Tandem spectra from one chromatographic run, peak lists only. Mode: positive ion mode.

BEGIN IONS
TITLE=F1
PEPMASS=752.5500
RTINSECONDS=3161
364.3310 770
365.3257 961
366.3029 513
388.3521 518
389.3586 386
390.3253 636
391.3264 999
392.3304 616
611.6221 493
734.6287 734
END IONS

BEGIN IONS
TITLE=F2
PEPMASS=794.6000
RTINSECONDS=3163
184.0390 999
185.0432 170
186.0177 38
527.4746 36
611.6174 49
653.6118 80
735.5914 151
END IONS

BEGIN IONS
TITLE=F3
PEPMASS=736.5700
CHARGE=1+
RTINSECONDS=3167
124.9992 32
184.0723 999
185.0759 258
186.0766 106
END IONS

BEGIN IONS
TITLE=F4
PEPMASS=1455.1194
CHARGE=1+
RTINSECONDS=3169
719.6442 190
720.6178 790
721.6279 734
734.5962 999
735.6980 869
736.6340 133
748.7394 80
749.7695 100
918.7905 89
1396.1837 163
END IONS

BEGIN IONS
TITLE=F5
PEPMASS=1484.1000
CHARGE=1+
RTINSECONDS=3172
716.6069 638
718.6079 900
735.6890 274
749.7047 732
750.7664 353
753.7099 342
766.6909 562
768.7714 999
782.6951 298
1425.3326 389
END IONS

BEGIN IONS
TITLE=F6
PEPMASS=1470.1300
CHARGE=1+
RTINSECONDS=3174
734.6720 640
735.6296 999
736.6000 574
748.6047 98
749.6160 154
750.6184 86
917.6832 36
918.6901 66
919.6716 51
1411.2653 57
END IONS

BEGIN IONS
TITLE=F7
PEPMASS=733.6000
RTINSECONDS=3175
184.0722 999
185.0760 171
186.0764 56
551.4953 57
697.4669 162
END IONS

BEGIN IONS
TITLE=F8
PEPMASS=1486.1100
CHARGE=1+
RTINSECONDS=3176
124.9992 115
184.0722 999
219.8455 50
697.4689 70
904.3201 49
1031.4596 48
1157.6161 119
1157.7621 97
1297.2705 173
1460.0272 105
END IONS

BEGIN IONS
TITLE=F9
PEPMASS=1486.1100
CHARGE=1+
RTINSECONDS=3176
718.6346 850
720.6785 418
732.7542 205
751.6539 204
766.6242 423
768.6589 999
769.6093 168
951.7433 211
1119.6874 301
1427.2841 188
END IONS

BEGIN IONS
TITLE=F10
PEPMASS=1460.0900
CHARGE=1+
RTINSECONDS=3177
717.7300 196
718.7078 999
725.5598 221
734.6670 230
742.7178 314
756.5948 217
768.7392 822
858.7622 126
909.7488 118
1401.0887 248
END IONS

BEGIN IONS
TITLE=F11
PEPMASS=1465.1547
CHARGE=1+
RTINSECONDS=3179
731.6371 593
732.4346 26
734.6105 722
735.2989 22
745.6753 41
748.7089 83
917.6422 999
END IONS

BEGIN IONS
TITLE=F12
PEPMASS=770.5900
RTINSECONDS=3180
184.0070 999
185.0014 261
186.0194 79
629.6572 94
647.6535 27
710.5652 26
711.5286 102
727.5336 155
END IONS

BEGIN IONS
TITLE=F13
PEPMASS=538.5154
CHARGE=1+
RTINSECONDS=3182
184.0302 30
281.0175 59
282.0040 31
283.0194 67
505.0977 230
506.1153 36
520.5250 999
521.1583 627
522.2238 88
END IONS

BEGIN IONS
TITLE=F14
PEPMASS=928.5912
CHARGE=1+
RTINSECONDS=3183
276.0301 395
302.0199 605
478.3468 506
480.3876 426
555.2416 394
681.5010 369
734.8029 691
869.6686 588
911.2434 735
911.9564 999
END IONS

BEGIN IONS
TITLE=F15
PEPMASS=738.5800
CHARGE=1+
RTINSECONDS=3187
124.9991 42
184.0722 999
185.0759 447
186.0766 491
187.0801 123
188.0807 22
END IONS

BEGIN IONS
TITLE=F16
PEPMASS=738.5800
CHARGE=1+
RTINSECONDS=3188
184.0092 999
184.9877 520
185.9927 613
186.9944 163
188.0289 42
679.4805 198
720.7252 22
END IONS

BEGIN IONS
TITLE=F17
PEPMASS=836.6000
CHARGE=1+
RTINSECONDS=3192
183.9986 999
185.0109 152
185.9714 35
651.6224 154
776.6978 24
END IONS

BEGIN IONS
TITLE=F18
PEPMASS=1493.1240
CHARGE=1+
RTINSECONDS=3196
734.6116 974
735.6125 125
736.6624 64
748.6395 150
758.6399 104
759.6954 195
760.6537 999
774.6545 142
917.6847 59
1435.2777 82
END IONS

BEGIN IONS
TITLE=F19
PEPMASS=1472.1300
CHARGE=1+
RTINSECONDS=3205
124.9992 43
184.0722 999
185.0759 232
186.0766 122
END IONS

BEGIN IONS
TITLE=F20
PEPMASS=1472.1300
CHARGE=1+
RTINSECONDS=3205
734.6248 234
735.6788 690
736.6602 999
737.6705 711
738.6547 251
749.7321 130
750.6948 149
751.7439 106
920.7008 63
1413.2238 78
END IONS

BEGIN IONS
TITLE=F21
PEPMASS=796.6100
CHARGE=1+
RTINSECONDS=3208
183.9993 999
184.9938 194
185.9859 48
653.6017 82
654.6349 74
655.6011 481
736.7021 29
737.5825 54
753.5343 83
796.6185 38
END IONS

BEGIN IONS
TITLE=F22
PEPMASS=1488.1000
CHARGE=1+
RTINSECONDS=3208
571.5540 101
694.6467 99
697.5280 123
748.7758 111
753.5767 231
754.7429 790
756.6373 484
757.6765 139
1120.8519 999
1121.7990 442
END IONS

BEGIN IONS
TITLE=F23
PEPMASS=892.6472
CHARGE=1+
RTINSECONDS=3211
707.7858 999
735.9097 152
750.7640 128
756.7451 217
768.7781 99
832.6115 83
833.6464 93
834.7461 456
858.0015 160
874.7930 457
END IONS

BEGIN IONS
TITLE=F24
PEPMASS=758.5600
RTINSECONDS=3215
184.0758 435
573.5875 32
574.5951 113
575.6016 86
697.6200 84
698.5895 999
699.5562 761
END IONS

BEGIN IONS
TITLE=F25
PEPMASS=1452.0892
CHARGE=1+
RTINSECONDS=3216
716.7693 37
717.9892 105
718.6665 999
732.7770 103
734.6583 654
735.7385 56
736.6625 38
748.6992 125
901.7795 51
917.7498 85
END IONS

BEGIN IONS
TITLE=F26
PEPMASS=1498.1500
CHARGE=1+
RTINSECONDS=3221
124.9992 44
184.0723 999
185.0759 199
186.0767 109
END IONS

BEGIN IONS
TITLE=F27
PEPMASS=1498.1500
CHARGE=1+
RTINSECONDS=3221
734.6522 262
735.6306 599
736.6534 862
737.6475 619
738.6533 183
760.6578 190
761.6072 708
762.6518 999
763.6442 739
764.6715 234
END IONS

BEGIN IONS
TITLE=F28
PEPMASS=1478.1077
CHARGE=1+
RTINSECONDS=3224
718.6128 268
734.6329 594
744.6373 999
748.6135 113
758.6966 126
760.6473 181
774.7181 48
917.8075 60
927.5957 38
1419.2026 91
END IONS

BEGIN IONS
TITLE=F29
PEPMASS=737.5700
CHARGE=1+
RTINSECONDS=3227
124.9991 27
184.0723 999
185.0759 348
186.0766 284
187.0801 32
END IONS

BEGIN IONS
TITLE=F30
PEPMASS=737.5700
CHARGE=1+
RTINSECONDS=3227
184.0274 999
185.0236 404
186.0372 318
187.1125 41
END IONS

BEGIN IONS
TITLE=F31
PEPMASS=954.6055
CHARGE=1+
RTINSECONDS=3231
264.2769 460
370.1129 606
371.6761 499
612.7939 741
630.7347 687
760.6027 581
792.9006 590
912.9468 428
936.3523 927
937.1027 999
END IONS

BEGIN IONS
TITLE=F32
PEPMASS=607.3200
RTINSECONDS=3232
241.0365 377
279.1007 939
280.1178 999
298.1124 407
335.1961 341
336.2128 483
494.2630 658
495.2543 548
550.3380 781
551.3203 780
END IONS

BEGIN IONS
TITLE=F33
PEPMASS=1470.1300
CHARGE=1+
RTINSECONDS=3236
734.6436 573
735.6689 999
736.6532 602
748.6592 92
749.6721 137
750.6724 80
917.8193 26
918.7391 56
919.7467 47
1411.2441 53
END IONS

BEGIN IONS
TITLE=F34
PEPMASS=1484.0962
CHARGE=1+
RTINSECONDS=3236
734.5502 999
735.7598 206
736.6769 310
748.7457 204
750.4768 768
751.6210 902
764.6901 229
934.5538 315
1312.8132 242
1426.0074 239
END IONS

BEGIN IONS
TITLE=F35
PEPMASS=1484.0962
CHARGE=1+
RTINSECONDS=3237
734.6927 615
735.6548 437
736.8228 137
748.6171 165
749.5675 401
750.7268 999
763.6781 96
764.7123 160
820.9032 113
1425.3112 110
END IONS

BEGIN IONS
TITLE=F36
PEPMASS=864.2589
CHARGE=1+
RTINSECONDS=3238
281.0888 152
355.0997 999
371.1079 195
429.1369 255
445.1565 272
503.1273 334
577.0902 184
782.6714 122
815.2117 889
829.2629 302
END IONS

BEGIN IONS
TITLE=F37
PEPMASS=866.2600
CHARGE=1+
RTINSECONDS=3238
355.0641 462
356.1045 257
357.0912 406
430.2013 121
431.0863 115
445.2281 131
447.2630 120
505.2035 224
817.1304 999
831.2479 283
END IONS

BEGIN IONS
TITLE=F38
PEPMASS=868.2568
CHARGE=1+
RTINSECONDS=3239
355.1141 307
356.2024 221
357.1045 505
358.1218 216
373.1876 173
505.2392 174
507.1435 163
818.0402 126
819.1912 999
833.2308 353
END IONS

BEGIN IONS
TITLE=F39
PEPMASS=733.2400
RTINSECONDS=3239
169.9129 55
184.0722 999
185.0755 64
266.2816 162
292.2965 95
305.1597 58
356.4375 52
435.7887 49
651.8240 56
676.5135 59
END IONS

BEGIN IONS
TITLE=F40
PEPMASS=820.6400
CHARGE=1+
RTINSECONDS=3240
184.0023 901
564.3024 36
635.6752 81
651.5615 321
678.7435 70
679.6270 999
760.5891 42
761.5824 143
762.6395 409
802.6459 131
END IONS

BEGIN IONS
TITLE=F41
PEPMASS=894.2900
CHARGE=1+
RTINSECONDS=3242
281.0758 276
355.0270 999
356.0930 672
357.1064 730
431.0985 299
445.1801 246
505.2092 321
816.0186 246
817.1631 562
831.2000 314
END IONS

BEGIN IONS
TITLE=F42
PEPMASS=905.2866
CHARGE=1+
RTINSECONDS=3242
277.0655 242
295.1034 189
353.0580 254
605.5410 179
734.6818 187
831.5059 179
869.8046 215
886.8357 400
887.7538 999
888.6398 252
END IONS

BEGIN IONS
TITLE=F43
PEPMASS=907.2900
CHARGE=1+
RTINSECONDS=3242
281.2373 399
414.9756 380
429.3165 393
589.7347 476
607.6743 397
624.4077 439
762.5959 347
845.7821 399
888.9235 999
889.7990 799
END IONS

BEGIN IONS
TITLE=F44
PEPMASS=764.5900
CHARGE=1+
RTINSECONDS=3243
124.9991 81
127.0034 27
184.0723 999
185.0759 373
186.0766 384
187.0802 94
END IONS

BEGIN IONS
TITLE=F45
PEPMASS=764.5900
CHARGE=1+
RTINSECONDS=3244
183.9716 999
184.9799 505
185.9622 487
186.9619 108
376.2548 24
378.3137 49
623.5051 126
705.5118 127
721.5319 80
746.6704 59
END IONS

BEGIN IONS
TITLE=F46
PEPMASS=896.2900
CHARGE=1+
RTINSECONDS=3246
355.1008 592
356.1563 528
357.0893 999
358.0911 376
359.0872 306
373.1288 233
505.2315 302
818.5549 320
819.2390 827
833.4183 366
END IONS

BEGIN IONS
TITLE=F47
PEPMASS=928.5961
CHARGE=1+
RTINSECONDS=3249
303.3532 125
370.1948 250
776.8669 132
782.7495 999
865.9529 116
868.7714 148
877.6365 120
892.8307 213
910.2030 169
910.9216 896
END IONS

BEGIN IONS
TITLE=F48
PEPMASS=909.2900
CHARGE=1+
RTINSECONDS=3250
283.1870 720
356.2333 145
649.5889 999
723.7206 135
800.4681 105
848.6791 141
849.6401 251
850.5404 101
891.0146 489
891.8240 321
END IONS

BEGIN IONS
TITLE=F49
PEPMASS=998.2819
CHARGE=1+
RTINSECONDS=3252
267.0360 53
281.0653 170
341.0815 130
355.0739 300
371.0894 85
429.0623 349
445.0889 123
503.1589 376
962.0885 77
963.2714 999
END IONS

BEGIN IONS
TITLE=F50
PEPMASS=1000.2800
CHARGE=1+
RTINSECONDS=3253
267.0894 135
281.0833 163
355.1537 116
357.1799 124
429.2631 115
430.1624 230
503.1514 258
504.2048 126
505.2550 179
965.1962 999
END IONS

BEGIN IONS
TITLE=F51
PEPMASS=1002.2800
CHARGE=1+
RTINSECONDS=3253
355.0668 61
356.1251 64
371.1783 59
429.1674 67
430.4081 74
431.1777 284
448.2069 108
505.2492 163
966.2339 189
967.2727 999
END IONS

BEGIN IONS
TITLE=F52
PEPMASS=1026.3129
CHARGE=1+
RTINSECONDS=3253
266.9799 111
281.0761 362
341.1002 317
355.0745 467
371.2014 343
429.0716 999
445.2411 249
503.1254 719
519.1772 68
963.2832 423
END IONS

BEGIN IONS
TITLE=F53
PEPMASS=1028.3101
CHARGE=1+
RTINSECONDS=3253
281.1430 900
355.1528 810
373.0933 364
429.1863 999
430.1025 400
431.1625 554
503.2944 655
504.1202 410
505.1412 925
965.4180 499
END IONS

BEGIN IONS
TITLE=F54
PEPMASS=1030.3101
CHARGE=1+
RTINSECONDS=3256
281.0694 454
283.0141 443
340.9811 471
371.1414 572
429.1302 693
430.2509 702
431.2251 858
446.1701 506
505.2309 954
967.1816 999
END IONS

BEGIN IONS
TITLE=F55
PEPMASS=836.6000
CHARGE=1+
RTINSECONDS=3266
184.0265 999
185.0168 94
341.2415 22
371.1159 23
447.2159 23
651.6058 506
652.5629 25
775.6915 21
776.6157 138
777.6571 45
END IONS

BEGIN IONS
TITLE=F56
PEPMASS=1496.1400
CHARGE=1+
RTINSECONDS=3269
734.6787 573
735.6652 980
736.6284 415
748.6681 96
749.6859 155
760.6611 646
761.6683 999
762.6635 613
775.6845 139
1437.2949 105
END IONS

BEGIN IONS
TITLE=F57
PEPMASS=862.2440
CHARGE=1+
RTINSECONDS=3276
183.9866 999
341.0593 221
355.1255 227
371.1233 456
429.1495 302
445.1164 433
677.6708 180
802.6299 154
843.8271 265
844.6868 182
END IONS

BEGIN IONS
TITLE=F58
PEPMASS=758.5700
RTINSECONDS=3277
184.0298 999
185.0138 33
281.0364 22
574.5535 91
575.6404 60
697.5189 75
698.5598 839
699.5439 538
700.2864 28
740.7052 48
END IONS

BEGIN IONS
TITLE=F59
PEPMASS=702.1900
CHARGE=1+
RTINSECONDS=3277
207.0587 71
237.0115 999
238.0179 400
239.0081 420
311.0656 117
312.0285 67
313.1070 67
387.1411 75
561.5887 117
684.9367 86
END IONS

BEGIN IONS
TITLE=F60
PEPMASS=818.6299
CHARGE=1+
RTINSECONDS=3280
184.0294 186
633.6880 290
676.6183 72
677.6486 567
758.7148 37
759.6708 52
760.6866 999
774.5430 72
775.6561 100
800.6780 96
END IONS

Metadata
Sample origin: Mus musculus
MS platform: LTQ Orbitrap Velos
Preparation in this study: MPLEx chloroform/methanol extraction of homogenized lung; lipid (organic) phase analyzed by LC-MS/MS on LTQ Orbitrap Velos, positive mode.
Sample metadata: time: 4 days; treatment: mock infection (PBS); method: lipidomics LC-MS/MS positive mode, LTQ Orbitrap Velos; material: lung
Title: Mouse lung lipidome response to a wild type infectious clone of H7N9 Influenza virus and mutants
